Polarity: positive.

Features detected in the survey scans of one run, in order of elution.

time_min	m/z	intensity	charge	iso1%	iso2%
0.71	451.910	3.5e1	-	-	-
0.71	583.899	3.2e1	-	-	-
0.71	298.948	3.1e1	-	-	-
0.71	872.820	2.9e1	-	-	-
0.71	724.872	2.1e1	-	-	-
0.71	871.309	1.5e1	-	-	-
0.71	218.990	1.1e1	-	-	-
0.71	914.796	1.1e1	-	-	-
0.72	244.875	5.3e1	-	-	-
0.72	300.911	3.8e1	-	-	-
0.72	757.832	3.6e1	-	-	-
0.72	568.849	3.2e1	-	-	-
0.72	726.879	2.9e1	-	-	-
0.72	224.912	2.6e1	-	-	-
0.72	105.009	2.6e1	-	-	-
0.72	538.906	1.5e1	-	-	-
0.72	356.932	1.5e1	-	-	-
0.72	841.842	1.4e1	-	-	-
0.72	874.811	1.3e1	-	-	-
0.73	215.919	4.8e1	-	-	-
0.73	785.827	3.2e1	-	-	-
0.73	500.909	2.7e1	-	-	-
0.73	149.957	2.5e1	-	-	-
0.73	133.003	2.4e1	-	-	-
0.73	714.809	2.0e1	-	-	-
0.73	588.829	1.8e1	-	-	-
0.73	818.772	1.3e1	-	-	-
0.73	245.883	1.2e1	-	-	-
0.73	264.939	9.1e0	-	-	-
0.74	100.026	4.9e1	-	-	-
0.74	123.043	3.2e1	-	-	-
0.74	902.771	2.0e1	-	-	-
0.74	117.951	1.9e1	-	-	-
0.85	304.155	4.3e1	-	-	-
0.86	177.069	4.1e1	-	-	-
0.86	214.065	3.8e1	-	-	-
0.87	127.044	3.8e1	-	-	-
0.88	221.034	2.3e1	-	-	-
0.92	112.053	3.8e1	-	-	-
0.92	115.042	2.5e1	-	-	-
0.92	106.052	1.8e1	-	-	-
0.93	1750.052	4.9e1	-	-	-
0.93	561.223	3.8e1	-	-	-
0.94	514.139	4.8e1	-	-	-
0.94	820.769	4.4e1	-	-	-
0.94	1162.379	3.7e1	-	-	-
0.94	175.116	3.7e1	-	-	-
0.94	1741.569	3.0e1	-	-	-
0.94	1407.934	2.6e1	-	-	-
0.95	381.556	3.8e1	-	-	-
0.95	525.669	3.6e1	-	-	-
0.95	360.163	3.1e1	-	-	-
0.95	558.080	2.1e1	-	-	-
0.96	354.104	2.5e1	-	-	-
0.96	225.018	1.4e1	-	-	-
0.97	843.162	4.8e1	-	-	-
0.97	143.036	2.2e1	-	-	-
0.98	805.189	5.2e1	-	-	-
0.98	244.994	4.7e1	-	-	-
0.98	1239.197	3.5e1	-	-	-
0.98	519.016	3.4e1	-	-	-
0.98	553.068	2.1e1	-	-	-
0.98	949.215	1.8e1	-	-	-
0.98	798.157	1.8e1	-	-	-
0.98	1679.300	1.4e1	-	-	-
0.99	1543.382	4.3e1	-	-	-
0.99	565.055	1.8e1	-	-	-
1.00	184.073	2.2e1	-	-	-
1.00	210.948	1.2e1	-	-	-
1.01	501.040	4.8e1	-	-	-
1.01	799.127	3.6e1	-	-	-
1.01	1139.268	2.8e1	-	-	-
1.01	279.050	3.8e1	-	-	-
1.01	806.191	2.2e1	-	-	-
1.02	776.119	3.2e1	-	-	-
1.02	519.008	2.5e1	-	-	-
1.02	494.024	2.2e1	-	-	-
1.02	524.201	2.1e1	-	-	-
1.03	836.140	3.1e1	-	-	-
1.03	499.120	3.0e1	-	-	-
1.03	175.124	2.3e1	-	-	-
1.03	354.110	2.1e1	-	-	-
1.03	775.154	1.9e1	-	-	-
1.03	708.219	1.9e1	-	-	-
1.03	774.110	9.1e0	-	-	-
1.04	1223.198	2.0e1	-	-	-
1.04	875.094	1.1e1	-	-	-
1.05	739.180	3.1e1	-	-	-
1.05	537.092	1.1e1	-	-	-
1.06	396.046	4.7e1	-	-	-
1.06	525.182	2.3e1	-	-	-
1.06	123.053	2.3e1	-	-	-
1.06	335.070	2.2e1	-	-	-
1.06	163.061	1.2e1	-	-	-
1.07	837.151	4.2e1	-	-	-
1.07	576.108	3.0e1	-	-	-
1.07	145.052	2.9e1	-	-	-
1.07	839.139	1.6e1	-	-	-
1.07	275.999	3.9e1	-	-	-
1.08	279.058	2.2e1	-	-	-
